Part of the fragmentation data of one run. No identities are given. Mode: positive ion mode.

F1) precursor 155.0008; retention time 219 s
# mass/charge, Abundance
95.004, 9
108.973, 4
109.024, 5
111.011, 4
122.930, 34
123.004, 100
136.931, 63
137.031, 10
139.070, 7
155.000, 56

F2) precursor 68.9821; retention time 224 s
# mass/charge, Abundance
67.054, 100

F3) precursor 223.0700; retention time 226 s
# mass/charge, Abundance
88.963, 37
119.008, 46
123.090, 24
128.942, 35
133.942, 25
145.009, 51
145.026, 59
148.988, 28
152.904, 30
163.035, 100
168.931, 34
172.941, 41
186.829, 28
190.941, 33

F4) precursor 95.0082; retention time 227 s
# mass/charge, Abundance
75.004, 12
75.021, 2
76.926, 21
76.964, 27
95.008, 100

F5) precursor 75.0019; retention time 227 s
# mass/charge, Abundance
65.976, 17
75.003, 100

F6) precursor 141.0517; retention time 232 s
# mass/charge, Abundance
58.952, 65
62.982, 52
64.949, 31
68.979, 68
69.070, 53
76.996, 34
80.947, 100
89.020, 52
92.991, 32
96.949, 66
108.977, 32
122.913, 70
122.946, 74
122.975, 52

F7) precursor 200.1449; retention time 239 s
# mass/charge, Abundance
56.048, 12
74.931, 4
98.098, 13
99.101, 11
122.014, 18
135.966, 5
136.931, 100
142.103, 77
156.902, 12
164.929, 18
182.135, 91
182.930, 9
182.980, 6
200.147, 44

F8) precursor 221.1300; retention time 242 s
# mass/charge, Abundance
84.962, 26
84.978, 5
90.973, 11
174.989, 19
177.072, 13
185.103, 14
188.881, 14
188.910, 5
188.980, 7
189.047, 14
202.801, 8
202.969, 21
205.882, 14
221.130, 100

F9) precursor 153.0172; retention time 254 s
# mass/charge, Abundance
58.942, 1
84.959, 4
85.962, 2
88.952, 8
88.982, 2
116.987, 10
120.935, 4
120.952, 3
120.980, 6
121.008, 15
134.887, 4
134.963, 3
135.024, 10
153.016, 100

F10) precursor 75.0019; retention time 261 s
# mass/charge, Abundance
74.930, 100
74.975, 5
75.001, 41
75.044, 25
75.076, 2
75.091, 7
75.177, 2

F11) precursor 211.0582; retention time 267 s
# mass/charge, Abundance
84.956, 14
123.163, 11
136.079, 54
146.919, 38
148.946, 21
156.993, 20
166.086, 37
166.942, 45
170.961, 74
170.985, 15
171.027, 6
178.956, 100
208.843, 18
211.056, 66

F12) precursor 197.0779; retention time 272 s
# mass/charge, Abundance
84.960, 66
101.938, 29
109.046, 16
114.985, 22
130.923, 21
133.025, 16
146.959, 100
147.042, 50
150.913, 17
152.964, 28
164.945, 23
164.964, 50
177.899, 22
197.081, 32

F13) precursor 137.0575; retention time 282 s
# mass/charge, Abundance
56.964, 6
88.998, 9
118.921, 100
119.006, 14

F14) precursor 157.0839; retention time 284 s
# mass/charge, Abundance
60.985, 31
74.930, 43
85.027, 22
86.976, 27
88.953, 28
92.901, 89
92.976, 62
120.954, 100
124.925, 41
138.932, 9
139.036, 29
157.080, 95

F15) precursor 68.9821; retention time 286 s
# mass/charge, Abundance
69.045, 100

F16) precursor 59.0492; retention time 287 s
# mass/charge, Abundance
57.000, 3
59.049, 100

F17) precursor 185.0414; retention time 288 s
# mass/charge, Abundance
87.054, 22
102.943, 59
104.958, 15
106.972, 14
120.954, 78
122.968, 75
136.984, 100
148.957, 44
152.979, 94
153.025, 21
154.866, 17
154.982, 17
166.959, 21
166.996, 52

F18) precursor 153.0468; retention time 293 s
# mass/charge, Abundance
75.003, 20
84.960, 65
88.907, 25
88.952, 100
88.981, 15
90.995, 31
93.011, 40
102.944, 22
102.999, 16
104.958, 55
107.028, 21
109.940, 19
120.953, 37
122.969, 34

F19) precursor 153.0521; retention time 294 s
# mass/charge, Abundance
75.000, 9
77.013, 13
84.960, 65
88.906, 35
88.953, 100
90.993, 19
93.013, 13
98.987, 15
103.012, 14
104.958, 23
105.958, 17
120.953, 33
122.969, 49
124.961, 10

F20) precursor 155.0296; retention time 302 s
# mass/charge, Abundance
122.930, 35
123.003, 100
136.930, 26
136.964, 5
136.980, 5
137.020, 7
137.038, 7
152.906, 5
155.029, 65

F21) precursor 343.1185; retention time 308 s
# mass/charge, Abundance
157.081, 9
171.031, 4
173.048, 47
209.025, 100
226.896, 4
243.045, 4
269.876, 4
307.143, 21

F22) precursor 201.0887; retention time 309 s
# mass/charge, Abundance
71.048, 5
80.947, 8
84.960, 16
85.078, 8
118.920, 11
122.951, 14
132.979, 7
136.930, 100
144.979, 8
150.942, 4
155.039, 6
164.928, 5
168.950, 6

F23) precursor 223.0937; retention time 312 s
# mass/charge, Abundance
84.958, 96
119.007, 19
133.044, 20
136.927, 24
147.039, 28
152.905, 25
172.932, 47
177.879, 40
178.084, 31
187.077, 33
190.943, 75
194.923, 46
204.909, 24
223.094, 100

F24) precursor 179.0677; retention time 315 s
# mass/charge, Abundance
56.943, 47
58.064, 30
68.982, 100
83.008, 48
84.958, 98
86.951, 72
114.970, 27
114.986, 60
117.038, 38
131.009, 40
132.902, 38
134.997, 27
146.935, 47
148.964, 33

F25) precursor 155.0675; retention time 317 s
# mass/charge, Abundance
56.964, 8
64.996, 10
75.002, 9
76.998, 20
81.069, 8
90.903, 69
90.980, 25
92.991, 9
95.008, 100
122.929, 19
123.002, 11
123.012, 11
124.965, 12
136.931, 13

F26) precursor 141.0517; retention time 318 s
# mass/charge, Abundance
76.927, 100
78.967, 7
79.014, 30
89.016, 6
90.979, 7
95.009, 14
106.956, 4
108.974, 18
109.021, 28
109.042, 5
122.911, 25

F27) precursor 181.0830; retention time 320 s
# mass/charge, Abundance
84.959, 100
84.982, 12
88.981, 6
93.012, 8
104.957, 6
116.930, 6
116.977, 29
121.007, 17
123.041, 24
134.942, 19
138.127, 10
150.961, 7
160.971, 4

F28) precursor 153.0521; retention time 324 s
# mass/charge, Abundance
77.016, 90
84.958, 73
84.978, 12
84.994, 8
88.954, 61
90.995, 17
93.070, 15
98.973, 23
102.943, 74
102.994, 59
104.958, 100
120.984, 42
120.998, 10
126.947, 67

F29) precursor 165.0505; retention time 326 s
# mass/charge, Abundance
56.942, 43
68.983, 12
74.952, 10
84.960, 12
86.953, 36
88.968, 80
100.931, 100
101.010, 18
103.012, 15
104.993, 12
116.995, 9
117.030, 15
132.959, 9
146.957, 11

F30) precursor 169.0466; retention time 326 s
# mass/charge, Abundance
56.963, 28
60.938, 14
87.936, 13
88.998, 20
90.946, 18
94.957, 23
96.994, 21
108.974, 16
110.992, 10
118.920, 15
119.008, 34
122.946, 32
136.931, 100
138.982, 15

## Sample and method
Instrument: 6545 Q-TOF LC/MS
Run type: pooled QC
Title: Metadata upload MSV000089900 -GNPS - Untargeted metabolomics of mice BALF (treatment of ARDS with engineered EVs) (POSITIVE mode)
